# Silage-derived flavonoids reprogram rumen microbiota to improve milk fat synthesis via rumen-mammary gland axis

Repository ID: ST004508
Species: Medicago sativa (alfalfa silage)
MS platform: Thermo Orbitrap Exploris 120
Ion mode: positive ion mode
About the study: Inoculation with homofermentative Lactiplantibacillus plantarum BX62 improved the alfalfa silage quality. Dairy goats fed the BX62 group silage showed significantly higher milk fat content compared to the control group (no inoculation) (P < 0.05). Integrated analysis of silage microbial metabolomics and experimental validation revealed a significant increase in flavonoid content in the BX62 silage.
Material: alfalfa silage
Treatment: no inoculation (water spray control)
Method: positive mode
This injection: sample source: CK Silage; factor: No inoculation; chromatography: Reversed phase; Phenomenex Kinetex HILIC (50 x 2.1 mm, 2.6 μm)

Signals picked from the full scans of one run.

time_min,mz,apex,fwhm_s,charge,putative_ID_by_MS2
0.03,84.0807,1.4e7,2,-,C5H10N+
0.04,79.0212,1.2e7,3,-,
0.05,84.0807,1.3e7,7,-,C5H10N+
0.15,79.0212,1.3e7,8,-,
0.18,79.0212,1.2e7,3,-,
0.25,84.0807,1.2e7,8,-,C5H10N+
0.29,101.0081,2.6e7,2,-,
0.30,98.9753,1.2e7,6,-,
0.31,100.0243,2.3e7,1,1,
0.32,73.5318,3.9e8,1,1,
0.32,143.0552,1.4e8,2,1,
0.32,82.0137,1.0e8,1,-,
0.32,119.0189,8.6e7,3,1,
0.32,74.5305,5.8e7,2,-,
0.32,201.0972,3.7e7,3,1,
0.32,81.5205,3.0e7,2,-,
0.32,221.0870,1.2e7,3,1,
0.32,184.0817,2.1e8,3,1,
0.32,203.0765,1.7e8,3,1,
0.32,161.0658,1.7e8,3,-,
0.32,142.0349,1.4e8,3,1,
0.32,101.0082,1.4e8,2,1,
0.32,203.1127,1.3e8,3,1,
0.32,161.0295,7.7e7,3,-,
0.32,165.0508,6.8e7,3,1,
0.32,325.0106,3.7e7,2,-,
0.32,98.9752,3.3e7,2,1,
0.32,284.0466,2.7e7,2,1,
0.32,163.0634,2.4e7,3,1,
0.32,74.0333,2.0e7,2,-,
0.32,159.0328,1.8e7,3,1,
0.32,162.0661,1.8e7,3,1,
0.32,102.0091,1.7e7,3,1,
0.32,326.0117,1.6e7,2,-,
0.32,327.0077,1.6e7,2,1,
0.32,144.0560,1.6e7,3,1,
0.32,82.9976,1.5e7,3,1,
0.32,467.0226,1.5e7,2,-,
0.32,120.0197,1.1e7,3,1,
0.32,163.0269,1.1e7,3,1,
0.33,124.0243,2.5e8,3,1,
0.33,82.5370,2.1e8,2,1,
0.33,184.0455,1.4e8,3,1,
0.33,243.0199,8.7e7,2,1,
0.33,261.0305,8.6e7,2,1,
0.33,303.0775,7.9e7,2,1,
0.33,285.0669,6.8e7,2,-,
0.33,143.0189,5.6e7,3,1,
0.33,266.0360,4.1e7,2,1,
0.33,258.9976,3.2e7,2,1,
0.33,125.0251,3.0e7,3,1,
0.33,140.0019,2.8e7,3,1,
0.33,345.1245,2.4e7,2,1,
0.33,286.0682,2.3e7,2,-,
0.33,225.0091,2.0e7,2,1,
0.33,240.9869,2.0e7,2,1,
0.33,287.0640,1.9e7,2,1,
0.33,326.0935,1.4e7,2,1,
0.33,158.9964,1.3e7,3,-,
0.33,301.0446,1.2e7,2,1,
0.34,74.5305,8.1e7,2,-,
0.34,74.0323,5.6e7,3,-,
0.34,70.0126,4.7e7,3,-,
0.34,123.0403,4.4e7,3,1,
0.34,100.0243,3.8e7,2,1,
0.34,81.5205,3.7e7,1,-,
0.34,71.0291,3.6e7,3,-,
0.34,83.5357,3.1e7,3,-,
0.34,83.0374,2.3e7,3,-,
0.34,84.0112,1.8e7,3,-,
0.34,83.0145,1.6e7,3,-,
0.34,94.0449,1.4e7,3,-,
0.34,73.5318,5.2e8,1,1,
0.34,82.5370,1.9e8,2,1,
0.34,147.1128,6.6e7,2,1,
0.34,133.0972,2.0e7,2,1,
0.34,216.0354,1.5e7,2,-,
0.35,233.0503,1.6e7,2,-,
0.35,219.0267,1.1e7,3,1,
0.36,112.8958,1.8e7,2,-,
0.37,221.1861,3.3e7,2,1,
0.37,208.9727,2.8e7,2,1,
0.37,226.9721,2.6e7,2,1,
0.37,118.0863,1.8e7,1,-,
0.37,165.9668,1.3e7,2,-,
0.37,136.9403,1.2e7,2,-,
0.37,166.9508,2.3e7,2,-,
0.37,142.0266,1.9e7,2,1,
0.37,203.0318,1.6e7,3,1,
0.37,195.9774,1.1e7,2,-,
0.38,233.0423,1.9e8,3,1,
0.38,156.0422,1.0e8,3,1,
0.38,212.1130,2.0e7,3,1,
0.38,191.9824,1.6e7,2,-,
0.38,185.9985,1.1e7,2,-,
0.39,176.0109,3.8e7,2,1,
0.39,154.0265,3.5e7,3,1,
0.39,182.0575,2.3e9,2,1,
0.39,247.2016,3.4e8,4,1,
0.39,104.1069,3.1e8,4,1,
0.39,299.1368,5.3e7,2,1,
0.39,82.5370,1.3e7,2,-,
0.39,319.1059,1.1e7,2,-,
0.40,325.1524,7.2e8,2,1,C14H26KN2O4+
0.40,196.0734,1.8e8,2,1,
0.40,339.1682,8.4e7,2,1,
0.40,226.0925,5.2e7,2,1,
0.40,277.0769,2.9e7,3,1,
0.40,198.0612,2.2e7,2,1,
0.40,166.0837,1.6e7,2,-,
0.40,175.0451,1.5e7,2,1,
0.40,309.1787,1.5e7,2,1,
0.40,144.1018,1.3e9,3,1,
0.40,287.1966,1.7e8,3,1,C14H27N2O4+
0.40,301.2123,3.3e7,4,-,
0.40,242.0701,2.5e7,2,1,
0.40,200.0768,2.2e7,2,1,
0.40,146.1175,1.6e7,4,1,
0.40,184.0817,1.3e7,3,-,
0.40,124.0243,1.3e7,3,1,
0.40,272.0806,1.2e7,2,-,
0.41,158.1175,1.6e8,3,1,
0.41,86.0963,6.3e7,1,-,
0.41,289.2123,2.6e7,3,1,
0.41,86.0600,2.1e7,9,1,C4H8NO+
0.41,173.0295,1.7e7,2,-,
0.42,118.0862,2.3e8,3,1,
0.42,104.0706,1.1e8,4,1,
0.42,72.0808,7.5e7,2,1,
0.42,261.2173,6.2e7,4,1,C13H29N2O3+
0.42,130.0863,4.1e7,4,1,C6H12NO2+
0.42,87.0440,2.9e7,8,-,C4H7O2+
0.42,175.1077,2.1e7,3,1,
0.42,189.0070,2.0e7,2,-,
0.42,213.0637,1.1e7,4,1,
0.42,116.0706,2.0e8,6,1,
0.42,217.1183,2.2e7,3,1,C9H17N2O4+
0.42,70.0652,1.3e7,6,-,
0.42,260.0806,1.2e7,2,-,
0.42,214.0924,1.1e7,3,1,
0.43,150.0583,4.3e7,3,1,
0.43,307.1325,1.3e7,5,1,
0.43,190.0126,3.7e7,4,1,
0.43,175.0016,2.0e7,3,-,
0.43,432.2384,1.6e7,2,1,
0.43,269.1610,1.2e7,9,1,
0.43,247.1290,1.2e7,5,1,
0.44,132.1018,1.8e9,3,1,
0.44,86.0963,5.3e8,3,1,
0.44,121.0648,4.6e8,7,1,C8H9O+
0.44,138.0913,2.6e8,7,1,C8H12NO+
0.44,419.1705,2.7e7,2,-,
0.44,156.0767,2.4e7,12,-,C6H10N3O2+
0.44,189.1234,2.4e7,4,1,
0.45,288.0756,3.6e7,2,1,
0.45,403.1929,2.4e7,2,1,
0.45,270.1450,2.0e7,3,1,
0.45,272.0980,1.5e7,3,1,
0.45,217.1547,1.1e7,3,1,
0.45,231.0350,1.1e7,4,1,
0.45,326.2076,4.5e7,3,1,
0.45,275.0076,2.5e7,2,1,
0.45,358.1975,1.1e7,2,1,
0.46,229.1547,1.1e8,3,1,
0.46,259.0299,1.7e7,2,1,
0.46,265.0587,1.6e7,3,1,
0.46,104.0706,9.3e7,3,-,
0.46,231.1704,1.3e7,5,1,
0.47,90.0549,1.6e7,13,-,
0.48,215.1390,1.7e8,4,1,
0.48,253.0950,2.5e7,3,1,
0.49,81.5205,4.5e7,2,-,
0.49,73.5318,3.8e7,2,-,
0.50,82.5370,1.7e7,7,-,
0.51,86.0964,2.0e8,3,-,
0.51,104.0706,6.1e7,6,-,
0.51,73.5318,3.9e7,4,-,
0.51,136.0618,1.4e8,5,1,
0.52,90.5257,1.7e7,8,-,
0.52,312.1920,1.5e7,4,1,Val-pro-pro; C15H25N3O4 [M+H]+
0.53,81.5205,7.0e7,3,-,
0.53,70.0126,3.8e7,8,-,
0.54,322.0599,1.9e7,5,1,
0.55,86.0963,1.4e8,3,-,
0.55,140.0019,1.6e7,7,-,
0.60,189.1597,2.1e7,35,-,Nepsilon;nepsilon;nepsilon-trimethyllysine; C9H20N2O2 [M+H]+
0.61,270.1448,2.2e7,3,1,
0.61,369.1121,1.5e7,3,1,
0.61,264.0544,1.2e7,9,-,
0.62,166.0859,2.3e9,3,1,
0.62,120.0807,3.4e8,3,1,C8H10N+
0.62,229.1546,2.0e8,3,1,
0.62,534.1915,3.8e7,2,1,
0.62,518.2139,1.9e7,2,1,
0.62,392.1818,1.8e7,2,1,
0.62,314.1711,1.5e7,3,1,
0.62,131.0491,1.3e7,3,1,
0.62,284.1604,1.3e7,3,1,
0.62,215.1389,3.3e8,3,1,
0.62,103.0542,2.5e7,3,1,
0.62,204.0421,2.4e7,3,1,
0.62,342.2024,2.1e7,3,1,C16H28N3O5+
0.62,220.1182,2.0e7,9,1,C9H17NO5 [M+H]+
0.62,237.1210,1.7e7,2,1,
0.62,252.1092,1.6e7,3,-,
0.62,331.1653,1.5e7,2,1,
0.62,253.0949,1.3e7,3,1,
0.63,122.0963,4.6e8,3,1,C8H12N+
0.63,105.0698,3.8e8,3,1,
0.63,231.1703,3.2e7,7,1,
0.63,188.0682,2.6e7,3,1,
0.63,295.1653,1.2e7,4,1,
0.63,312.1919,2.9e7,3,1,Val-pro-pro; C15H25N3O4 [M+H]+
0.63,237.0870,1.8e7,4,1,C11H13N2O4+
0.65,208.1003,1.3e7,4,1,C8H18NO3S+
0.66,86.0964,5.8e7,2,-,
0.67,279.1342,2.2e7,4,1,tyrosyl-proline; C14H18N2O4 [M+H]+
0.69,84.0807,1.9e7,12,-,C5H10N+
0.71,103.1229,1.3e7,28,1,C5H14N2 [M+H]+
0.77,84.0808,2.0e7,4,-,C5H10N+
0.77,326.2076,4.4e7,33,1,
0.79,116.0706,2.2e7,8,-,C5H10NO2+
0.79,160.0969,1.1e7,5,1,
0.80,84.0807,2.0e7,2,-,C5H10N+
0.83,84.0807,2.0e7,2,-,C5H10N+
0.83,245.0996,1.5e7,6,1,
0.83,218.1024,1.2e7,5,1,
0.84,240.0843,1.1e7,5,1,C9H15NNaO5+
0.86,86.0964,3.7e7,5,-,
0.86,105.0698,1.1e7,2,-,
0.91,84.0807,2.1e7,9,-,C5H10N+
0.98,170.0600,1.2e7,14,-,C11H8NO+
0.99,205.0970,5.0e8,15,1,
0.99,189.0738,1.1e8,14,1,
0.99,146.0601,1.7e7,14,1,
1.01,188.0704,8.9e8,14,-,
1.02,227.0792,3.8e7,14,1,
1.02,409.1873,2.4e7,12,1,C22H25N4O4+
1.09,200.0474,1.4e7,15,1,C9H11ClNO2+
1.09,116.0706,1.4e7,5,-,
1.11,127.0390,2.6e7,12,1,C6H7O3+
1.12,84.0807,2.0e7,8,-,
1.17,86.0963,2.0e7,3,-,
1.17,79.0212,1.1e7,30,-,
1.24,116.0706,1.1e7,3,-,
1.27,116.0706,1.1e7,2,-,C5H10NO2+
1.36,84.0808,1.6e7,4,-,C5H10N+
1.39,84.0808,1.6e7,8,-,C5H10N+
1.41,86.0964,1.3e7,3,-,
1.46,86.0964,1.3e7,3,-,
1.55,84.0808,1.6e7,3,-,C5H10N+
1.66,84.0808,1.5e7,2,-,C5H10N+
1.77,84.0807,1.5e7,4,-,C5H10N+
1.85,84.0807,1.5e7,2,-,C5H10N+
1.94,84.0807,1.5e7,3,-,C5H10N+
2.03,84.0808,1.4e7,3,-,C5H10N+
2.09,84.0807,1.6e7,5,-,C5H10N+
2.14,155.9743,2.6e7,103,1,
2.21,84.0807,2.1e7,2,-,C5H10N+
2.26,222.1158,6.8e7,10,1,C9H20NO3S+
2.28,84.0807,2.6e7,5,-,C5H10N+
2.31,305.1574,2.9e7,5,1,
2.31,283.1753,1.5e7,5,1,
2.31,300.2019,1.2e7,5,1,C12H26O7 [M+NH4]+
2.32,84.0807,2.7e7,3,-,C5H10N+
2.32,84.0807,2.8e7,1,-,C5H10N+
2.32,304.1657,1.8e7,7,1,Val-trp; C16H21N3O3 [M+H]+
2.35,101.0232,1.1e7,5,1,
2.36,326.2076,2.2e7,14,1,C16H28N3O4+
2.38,84.0807,3.2e7,4,-,
2.38,393.1659,1.3e7,4,1,
2.41,80.0494,1.2e7,14,-,
2.43,84.0807,3.6e7,3,-,
2.44,349.1833,7.7e7,3,1,
2.44,344.2279,6.9e7,3,1,C14H30O8 [M+NH4]+
2.44,217.0971,6.1e7,6,1,
2.44,365.1573,3.1e7,3,1,
2.44,327.2012,3.1e7,3,1,C14H30O8 [M+H]+
2.46,84.0806,3.9e7,2,-,
2.48,225.1505,2.5e7,5,1,
2.51,84.0806,4.5e7,2,-,
2.51,231.1127,6.4e7,4,1,Tetrahydroharman-3-carboxylic acid; C13H14N2O2 [M+H]+
2.51,188.0705,3.7e7,12,1,
2.51,261.0870,3.3e7,11,1,
2.51,215.0815,1.3e7,13,1,C12H11N2O2+
2.51,214.0863,1.1e7,4,1,C13H12NO2+
2.52,388.2543,9.9e7,3,1,C16H34O9 [M+NH4]+
2.52,393.2096,7.8e7,3,1,
2.52,409.1837,3.5e7,3,1,
2.52,371.2277,2.7e7,3,1,C16H35O9+
2.55,84.0807,4.6e7,5,-,
2.56,367.1501,2.4e7,4,1,
2.56,335.1239,1.5e7,4,1,C16H19N2O6+
2.57,389.1321,1.1e7,4,1,
2.57,86.0963,1.2e7,14,-,
2.58,263.1389,1.1e8,4,1,
2.58,432.2805,8.4e7,3,1,
2.58,437.2359,6.2e7,3,1,
2.58,453.2099,3.1e7,3,1,
2.58,415.2540,2.2e7,3,1,
2.59,243.1339,1.7e7,9,1,C11H19N2O4+
2.61,279.1702,4.4e7,5,1,H-Leu-Phe-OH; C15H22N2O3 [M+H]+
2.61,318.1812,2.0e7,4,1,
2.62,128.1069,2.0e7,6,1,C7H14NO+
2.62,86.0963,1.4e7,6,-,
2.63,476.3066,6.8e7,3,1,
2.63,481.2619,4.8e7,3,1,
2.63,497.2360,2.4e7,3,1,
2.63,459.2802,1.5e7,3,1,C20H42O11 [M+H]+
2.65,360.1917,8.4e7,3,1,
2.65,226.1049,1.2e7,7,1,
2.65,333.1668,1.9e7,7,1,
2.65,204.1229,1.5e7,7,1,C9H18NO4+
2.66,520.3329,4.3e7,3,1,undecaethylene glycol; C22H46O12 [M+NH4]+
2.66,377.1456,3.5e7,3,1,Riboflavin; C17H20N4O6 [M+H]+
2.66,525.2883,3.0e7,3,1,
2.66,231.1127,2.1e7,4,-,
2.66,541.2623,1.5e7,3,1,
2.67,277.1045,3.5e7,3,1,
2.68,543.2412,3.5e7,3,1,C24H40NaO12+
2.68,538.2860,3.2e7,3,1,C24H44NO12+
2.69,252.0866,3.2e7,11,1,C12H14NO5+
2.69,274.0685,2.8e7,11,1,
2.69,569.3146,1.4e7,3,1,
2.69,206.0810,1.3e7,11,1,C11H12NO3+
2.70,399.2026,2.9e7,4,1,
2.70,564.3592,2.0e7,3,1,dodecaethylene glycol; C24H50O13 [M+NH4]+
2.70,86.0962,1.8e7,2,-,
2.72,174.1122,8.6e7,5,1,N-acetyl-l-leucine; C8H15NO3 [M+H]+
2.72,196.0942,6.1e7,5,1,
2.72,86.0962,2.2e7,3,1,
2.72,132.1018,2.0e7,6,1,C6H14NO2+
2.72,156.1017,1.4e7,5,1,
2.73,232.1177,4.3e7,8,1,
2.73,209.1534,3.4e7,4,1,C13H21O2+
2.73,302.1498,3.1e7,4,1,C16H20N3O3+
2.73,608.3855,1.1e7,3,1,HO-PEG13-OH; C26H54O14 [M+NH4]+
2.73,254.0998,4.4e7,8,1,
2.74,220.1695,1.7e7,5,1,C14H22NO+
2.74,214.1073,1.1e7,8,1,C10H16NO4+
2.75,422.1956,9.3e7,5,1,
2.77,84.0806,5.5e7,2,-,C5H10N+
2.78,209.1171,1.5e7,4,1,
2.78,249.1097,1.8e7,4,1,
2.78,211.1440,1.3e7,3,1,
2.80,236.1505,5.3e7,3,1,
2.80,565.1557,2.6e7,3,1,Isoschaftoside; C26H28O14 [M+H]+
2.81,227.1274,1.2e7,3,1,
2.83,208.0968,1.7e7,4,1,
2.85,288.0843,1.7e7,5,1,
2.85,204.1230,5.7e7,5,1,C9H18NO4+
2.85,226.1050,4.1e7,5,1,C9H17NNaO4+
2.85,266.1023,2.5e7,5,1,
2.85,449.1082,1.8e7,3,1,
2.89,535.1452,1.6e7,3,1,
2.90,84.0806,6.4e7,2,-,C5H10N+
2.90,399.1417,2.6e7,3,1,
2.90,352.1789,1.9e7,6,1,C15H30NO6S+
2.90,801.3969,1.2e7,3,1,
2.90,341.1385,1.1e7,4,1,C20H21O5+
2.91,207.1379,1.5e7,5,1,
2.91,189.1273,1.8e7,3,1,
2.92,197.1171,1.9e7,3,1,C11H17O3+
2.93,413.1209,2.0e7,4,1,
2.94,264.1264,2.2e7,3,1,C11H22NO4S+
2.95,399.2025,2.0e8,3,1,
2.95,291.0975,5.5e7,7,1,C14H15N2O5+
2.95,238.1073,4.4e7,4,1,
2.95,313.0795,2.5e7,7,1,
2.95,260.0893,2.0e7,4,1,
2.97,266.1420,1.9e7,3,1,
2.97,80.0493,1.6e7,128,-,
2.99,218.2112,2.6e8,3,1,
2.99,271.1515,5.8e7,4,1,
2.99,213.1485,1.9e7,3,1,
2.99,249.1695,1.6e7,4,1,
3.01,209.1535,8.0e7,5,1,C13H21O2+
3.01,366.2135,4.1e7,3,1,C17H28N5O4+
3.01,429.1520,2.4e7,3,1,
3.01,209.0808,1.4e7,3,1,
3.02,262.2375,1.1e8,4,1,
3.02,295.1879,2.7e7,7,1,
3.02,174.1851,2.5e7,3,1,
3.02,191.1429,2.3e7,5,1,
3.03,785.4016,1.3e7,3,1,
3.04,306.2639,2.0e7,4,1,
3.05,197.1171,6.5e7,3,1,Loliolide; C11H16O3 [M+H]+
3.08,380.1930,1.3e7,3,1,
3.10,341.1384,1.3e7,6,1,C20H21O5+
3.10,364.1980,1.2e7,6,1,C17H26N5O4+
3.11,507.1136,2.8e7,3,1,
3.13,84.0806,8.2e7,2,-,C5H10N+
3.13,219.1015,2.6e7,3,1,
3.13,327.1591,1.6e7,3,1,C20H23O4+
3.14,102.0912,1.3e7,2,-,C5H12NO+
3.15,385.2199,2.1e7,6,1,
3.15,309.2061,1.3e7,6,1,
3.16,248.1314,3.5e7,3,1,C11H22NO3S+
3.16,253.1418,2.4e7,4,1,
3.16,195.1379,1.3e7,3,1,C12H19O2+
